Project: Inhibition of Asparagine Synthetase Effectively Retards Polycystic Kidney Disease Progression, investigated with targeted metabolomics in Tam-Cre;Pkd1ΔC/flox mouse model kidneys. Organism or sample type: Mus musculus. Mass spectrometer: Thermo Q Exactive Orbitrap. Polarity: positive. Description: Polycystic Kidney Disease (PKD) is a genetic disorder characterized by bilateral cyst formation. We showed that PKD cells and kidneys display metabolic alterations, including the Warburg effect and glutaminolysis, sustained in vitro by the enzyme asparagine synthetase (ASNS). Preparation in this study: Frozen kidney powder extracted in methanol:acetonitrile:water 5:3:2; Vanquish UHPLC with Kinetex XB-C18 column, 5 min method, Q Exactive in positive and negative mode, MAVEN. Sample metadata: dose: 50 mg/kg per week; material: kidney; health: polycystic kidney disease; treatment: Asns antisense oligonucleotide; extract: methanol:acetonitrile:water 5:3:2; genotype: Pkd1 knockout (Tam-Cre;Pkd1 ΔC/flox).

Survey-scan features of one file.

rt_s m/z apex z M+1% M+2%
138 255.232 1.1e5 - - -
138 132.035 9.0e4 - - -
138 654.092 5.0e4 3 127 -
138 501.792 2.7e5 - - -
138 792.569 2.2e5 1 48 -
138 479.778 1.2e5 - - -
138 558.421 1.1e5 - - -
138 194.140 8.3e4 - - -
138 327.214 8.3e4 - - -
138 623.090 6.5e4 - - -
138 181.145 6.1e4 - - -
139 502.293 1.4e6 1 20 -
139 154.990 9.5e5 - - -
139 892.542 3.0e5 1 36 -
139 748.543 2.9e5 1 37 -
139 936.568 2.5e5 - - -
139 174.128 2.5e5 - - -
139 517.353 1.8e5 - - -
139 753.497 1.7e5 - - -
139 742.535 1.7e5 - - -
139 571.429 1.5e5 2 44 -
139 382.316 1.4e5 - - -
139 797.524 1.3e5 - - -
139 897.497 1.2e5 - - -
139 514.395 1.2e5 - - -
139 519.831 1.1e5 - - -
139 401.727 8.2e4 - - -
139 272.222 7.7e4 - - -
139 407.778 7.1e4 - - -
139 700.528 6.8e4 - - -
139 278.610 6.4e4 - - -
139 412.242 6.3e4 - - -
139 639.752 6.2e4 - - -
139 248.170 5.2e4 - - -
139 593.739 4.9e4 - - -
139 704.516 3.8e5 1 35 -
139 495.340 2.9e5 2 45 -
139 432.199 2.2e5 - - -
139 286.310 2.1e5 - - -
139 497.818 1.5e5 - - -
